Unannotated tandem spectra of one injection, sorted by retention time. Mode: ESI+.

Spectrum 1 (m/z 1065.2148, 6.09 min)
<mass_to_charge>111.0443 153.0182 263.0551 451.0872</mass_to_charge>
<I>13 100 12 18</I>

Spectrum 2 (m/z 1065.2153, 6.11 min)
<mass_to_charge>111.0442 153.0182 263.0552 451.0869</mass_to_charge>
<I>11 100 10 19</I>

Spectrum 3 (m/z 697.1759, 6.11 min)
<mass_to_charge>70.0359 111.0441 153.0183 154.0222 155.0224 210.8348 283.0599 299.0770 335.0942 363.0856 381.0962 399.1061</mass_to_charge>
<I>5 6 100 7 6 5 22 20 5 84 86 32</I>

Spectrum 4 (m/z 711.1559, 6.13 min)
<mass_to_charge>69.0343 83.0495 111.0443 153.0182 197.0084 221.0441 223.0241 263.0535 299.0798 325.0729 327.0500 353.0655 366.0752 367.0826 395.0762 413.0866</mass_to_charge>
<I>4 5 6 100 5 5 4 3 23 3 3 3 4 6 58 44</I>

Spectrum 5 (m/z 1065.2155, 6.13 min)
<mass_to_charge>111.0443 153.0182 263.0555 451.0886 615.1353</mass_to_charge>
<I>11 100 11 15 4</I>

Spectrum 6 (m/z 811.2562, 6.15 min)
<mass_to_charge>111.0441 141.0658 153.0182 215.1007 271.0585 283.0609 299.0515 311.0554 319.9786 378.0983 379.0829 387.4699 403.0928 404.0745 421.1029 439.1341 525.8862 674.1150</mass_to_charge>
<I>7 100 44 6 7 15 60 19 6 14 7 6 81 10 25 22 6 8</I>

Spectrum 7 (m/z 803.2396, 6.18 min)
<mass_to_charge>69.0342 85.0290 153.0181 171.0274 287.0552 299.0494 299.0766 313.0341 315.0501 327.0500 329.0658 339.0869 353.0316 367.0818 369.0604 395.0759 413.0865 423.1479 431.0968 451.1401 469.1497 565.1015 583.1085 595.9070 621.1588 657.1883 670.5150</mass_to_charge>
<I>3 4 72 4 5 5 15 5 14 14 13 7 5 34 30 100 96 6 38 37 77 5 13 4 7 5 4</I>

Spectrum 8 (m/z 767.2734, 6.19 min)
<mass_to_charge>61.0130 153.0198 234.9688 280.9657 285.0652 298.9743 303.0742 316.9849 321.0867 334.9900 359.1512 365.0215 383.0317 401.0430 401.1629 406.0465 483.7299 565.1419 583.1513 601.1630 667.2106 685.2213 703.2307 747.6193</mass_to_charge>
<I>3 4 4 6 11 31 29 63 5 4 6 6 100 50 4 5 4 10 45 20 14 25 18 6</I>

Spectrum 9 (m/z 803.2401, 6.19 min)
<mass_to_charge>111.0440 153.0182 223.0246 287.0559 299.0519 299.0769 311.0536 315.0505 327.0509 329.0647 331.0436 339.0489 339.0864 367.0813 369.0598 395.0758 413.0869 423.1447 431.0967 451.1389 469.1494 565.0980 583.1069 657.1843 747.6232</mass_to_charge>
<I>3 58 4 7 10 13 4 16 8 13 4 6 7 40 35 97 100 6 29 38 73 6 9 7 6</I>

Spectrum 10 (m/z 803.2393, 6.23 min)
<mass_to_charge>111.0440 129.0546 153.0183 213.1125 287.0553 299.0792 311.0540 315.0501 327.0494 329.0656 367.0821 369.0599 395.0763 413.0864 423.1448 431.0974 451.1384 469.1497 556.7177 565.0984 583.1066 621.1581 639.1740 657.1800 688.2916 746.2379 755.9842 785.2298 803.2352</mass_to_charge>
<I>4 4 28 21 4 13 3 11 4 7 12 18 51 70 4 34 43 100 3 7 26 18 13 32 7 5 3 9 26</I>

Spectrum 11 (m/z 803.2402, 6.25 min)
<mass_to_charge>64.9586 82.9240 111.0447 153.0184 232.9473 287.0557 299.0778 308.0303 315.0513 327.0501 329.0638 358.7935 367.0812 369.0606 395.0764 413.0861 431.0970 441.1504 451.1383 469.1494 579.5112 583.1110 639.1700 657.1814 724.9430</mass_to_charge>
<I>4 6 5 32 6 9 12 6 12 6 8 5 14 22 63 73 23 6 42 100 6 15 9 20 6</I>

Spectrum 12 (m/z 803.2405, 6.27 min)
<mass_to_charge>153.0180 202.8694 236.8336 299.0537 315.0497 369.0611 395.0754 413.0848 431.0963 451.1377 469.1487 517.3102 530.7745 583.1074 621.1542 639.1729 657.1829</mass_to_charge>
<I>33 6 5 10 10 8 59 50 15 55 100 6 5 15 9 8 14</I>

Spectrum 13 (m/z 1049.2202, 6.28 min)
<mass_to_charge>111.0442 153.0182 263.0547 451.0872 599.1414</mass_to_charge>
<I>13 100 11 15 3</I>

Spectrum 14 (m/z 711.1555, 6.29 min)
<mass_to_charge>83.0496 111.0446 153.0182 221.0452 245.0442 299.0800 327.0532 353.0682 366.0728 367.0814 395.0762 395.1252 397.0919 413.0865 500.0101 649.3741</mass_to_charge>
<I>5 4 81 3 4 18 6 4 5 4 69 5 5 100 3 3</I>

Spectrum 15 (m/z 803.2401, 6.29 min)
<mass_to_charge>94.9251 153.0183 170.0476 180.9754 287.0532 331.0427 343.0008 359.1743 367.0846 369.0594 395.0771 413.0875 431.0974 451.1377 469.1488 583.1065 639.1714 657.1838 670.5625</mass_to_charge>
<I>6 21 6 6 9 7 7 6 8 10 62 35 10 59 100 14 9 18 7</I>

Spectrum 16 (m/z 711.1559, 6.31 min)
<mass_to_charge>83.0496 153.0183 223.0238 299.0797 327.0492 367.0804 395.0761 413.0867</mass_to_charge>
<I>5 73 5 17 9 6 68 100</I>

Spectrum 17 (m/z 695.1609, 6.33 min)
<mass_to_charge>69.0343 83.0498 111.0444 129.0548 153.0183 197.0091 221.0441 223.0237 245.0449 263.0555 283.0610 299.0761 311.0535 350.0792 351.0859 379.0811 397.0910</mass_to_charge>
<I>5 5 7 5 100 3 4 4 6 4 11 32 5 5 4 61 35</I>

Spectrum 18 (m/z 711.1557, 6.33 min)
<mass_to_charge>83.0493 111.0443 153.0182 197.0082 221.0438 299.0479 299.0809 327.0496 367.0823 395.0244 395.0760 397.0904 413.0864 492.7563</mass_to_charge>
<I>3 6 59 4 3 4 15 9 4 3 62 3 100 3</I>

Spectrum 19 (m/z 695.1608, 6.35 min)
<mass_to_charge>69.0342 83.0498 111.0444 129.0548 153.0182 197.0083 221.0449 223.0237 245.0450 283.0602 299.0760 337.0708 350.0772 351.0867 379.0807 397.0918</mass_to_charge>
<I>4 5 8 4 100 4 4 4 4 9 27 3 6 4 50 27</I>

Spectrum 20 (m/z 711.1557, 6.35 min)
<mass_to_charge>83.0498 153.0183 299.0808 327.0504 353.0664 367.0814 395.0758 413.0866</mass_to_charge>
<I>3 51 12 7 3 5 55 100</I>

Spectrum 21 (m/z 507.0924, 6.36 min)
<mass_to_charge>153.0183 283.0602 297.0749 309.0752 337.0705 355.0811 489.0804</mass_to_charge>
<I>23 4 5 5 100 23 21</I>

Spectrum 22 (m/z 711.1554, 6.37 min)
<mass_to_charge>153.0182 299.0514 299.0820 327.0495 395.0759 413.0864</mass_to_charge>
<I>28 3 7 8 47 100</I>

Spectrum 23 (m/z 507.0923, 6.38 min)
<mass_to_charge>153.0184 283.0611 297.0762 309.0750 337.0704 355.0809 489.0807</mass_to_charge>
<I>24 3 5 4 100 23 19</I>

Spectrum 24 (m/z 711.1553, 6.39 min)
<mass_to_charge>153.0182 299.0536 299.0775 327.0496 367.0815 395.0761 413.0865</mass_to_charge>
<I>22 5 4 7 3 47 100</I>

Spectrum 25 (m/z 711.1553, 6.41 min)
<mass_to_charge>153.0183 299.0816 327.0500 353.0652 367.0796 395.0760 413.0865</mass_to_charge>
<I>29 7 7 3 4 47 100</I>

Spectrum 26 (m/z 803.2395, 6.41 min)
<mass_to_charge>82.9180 111.0442 151.9405 153.0183 197.0075 205.9586 269.8122 278.2974 287.0545 299.0799 308.3098 311.0552 315.0499 327.0511 329.0663 336.7173 339.0860 353.0237 367.0810 380.1716 395.0758 413.0865 431.0980 451.1395 469.1489 746.2536</mass_to_charge>
<I>6 7 3 69 5 4 3 4 4 18 4 6 52 9 7 4 32 9 67 4 100 39 16 17 38 8</I>

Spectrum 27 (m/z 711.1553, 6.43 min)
<mass_to_charge>153.0183 299.0527 299.0826 327.0492 367.0816 395.0761 413.0864</mass_to_charge>
<I>29 4 6 6 5 46 100</I>

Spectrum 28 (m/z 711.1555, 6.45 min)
<mass_to_charge>153.0183 299.0531 299.0771 327.0504 367.0803 395.0760 413.0866</mass_to_charge>
<I>32 4 6 8 4 47 100</I>

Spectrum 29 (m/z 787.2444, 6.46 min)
<mass_to_charge>153.0182 184.0735 249.7523 283.0601 295.0608 299.0522 311.0551 351.0859 353.0639 374.0407 379.0818 385.9045 397.0918 415.1028 435.1439 453.1545 567.1136 605.1611 623.1741 641.1889 747.3923</mass_to_charge>
<I>33 9 5 9 5 9 12 22 8 6 65 5 56 14 55 100 17 10 8 10 8</I>

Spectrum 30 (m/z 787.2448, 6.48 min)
<mass_to_charge>114.0849 139.0966 153.0180 169.9633 184.0723 283.0605 295.0599 299.0540 313.0707 323.0548 351.0854 353.0655 379.0807 381.6752 397.0917 415.1010 435.1440 453.1541 549.1031 567.1129 605.1593 641.1845</mass_to_charge>
<I>5 5 36 4 6 14 7 11 6 9 33 10 100 6 75 20 61 93 6 17 6 12</I>

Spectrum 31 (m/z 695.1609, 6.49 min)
<mass_to_charge>69.0341 83.0497 111.0443 153.0182 197.0085 221.0445 223.0241 245.0442 283.0605 299.0761 350.0788 351.0846 379.0805 397.0907</mass_to_charge>
<I>4 4 4 100 4 3 4 3 9 21 7 4 54 32</I>

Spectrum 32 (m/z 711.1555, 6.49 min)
<mass_to_charge>153.0182 299.0760 327.0493 353.0645 367.0819 395.0762 413.0866</mass_to_charge>
<I>38 7 7 3 7 53 100</I>

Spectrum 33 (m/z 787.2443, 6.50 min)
<mass_to_charge>63.8860 65.0924 65.9837 153.0184 178.8501 184.0733 283.0597 299.0511 299.0796 311.0524 313.0713 323.0549 323.0911 351.0858 353.0658 379.0805 397.0918 415.1007 433.1106 435.1436 453.1543 479.3482 567.1125 605.1682 623.1804 641.1834 693.4725</mass_to_charge>
<I>5 4 4 34 4 7 8 9 9 10 9 8 5 22 14 76 66 25 5 49 100 6 10 7 7 14 6</I>

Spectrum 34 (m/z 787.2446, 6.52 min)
<mass_to_charge>62.9876 71.0495 153.0179 184.0739 283.0576 295.0599 299.0530 311.0547 351.0851 353.0651 379.0820 397.0917 415.1030 435.1431 453.1547 567.1124 605.1633 641.1818 670.5184 746.3502</mass_to_charge>
<I>5 6 48 9 9 10 14 11 15 28 63 79 26 61 100 16 7 14 7 11</I>

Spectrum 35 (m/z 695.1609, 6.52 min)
<mass_to_charge>83.0495 111.0443 129.0550 153.0182 197.0083 221.0444 245.0443 263.0563 283.0599 299.0757 309.0755 311.0530 350.0795 351.0854 379.0810 397.0916</mass_to_charge>
<I>5 6 4 100 5 4 4 4 8 22 4 5 5 5 59 47</I>

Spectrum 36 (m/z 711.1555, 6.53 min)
<mass_to_charge>153.0181 299.0814 327.0500 353.0654 395.0753 413.0865</mass_to_charge>
<I>46 9 8 3 54 100</I>

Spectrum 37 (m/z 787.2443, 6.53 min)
<mass_to_charge>62.0769 81.1071 153.0181 184.0732 190.2368 297.0384 299.0512 311.0555 313.0692 351.0872 353.0657 379.0807 397.0903 415.1029 435.1418 453.1536 567.1102 605.1649 623.1693 641.1844 746.3294</mass_to_charge>
<I>5 6 46 8 6 7 10 7 12 14 28 48 73 39 50 100 15 12 8 11 9</I>

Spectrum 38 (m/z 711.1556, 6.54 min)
<mass_to_charge>153.0182 299.0490 299.0761 327.0492 353.0669 395.0761 395.1255 397.0914 413.0865</mass_to_charge>
<I>39 5 11 7 4 57 4 3 100</I>

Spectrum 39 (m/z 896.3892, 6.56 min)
<mass_to_charge>82.9329 89.9473 89.9531 126.0026 211.2390 261.0374 280.2633 298.2738 427.9248 558.3071 734.3317 784.0183 830.7817</mass_to_charge>
<I>6 6 5 4 5 7 14 100 6 10 15 6 6</I>

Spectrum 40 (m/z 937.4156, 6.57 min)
<mass_to_charge>126.0548 138.0550 168.0653 186.0755 204.0866 261.0361 280.2634 298.2739 316.2846 558.3013 640.1445 734.3312 754.8129 899.1831 937.4233</mass_to_charge>
<I>11 11 11 14 61 14 12 100 5 14 3 21 3 4 5</I>

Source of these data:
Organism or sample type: Mimosa
Mass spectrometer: Orbitrap Fusion
This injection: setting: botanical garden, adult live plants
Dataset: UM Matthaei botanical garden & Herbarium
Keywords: Plant peptides
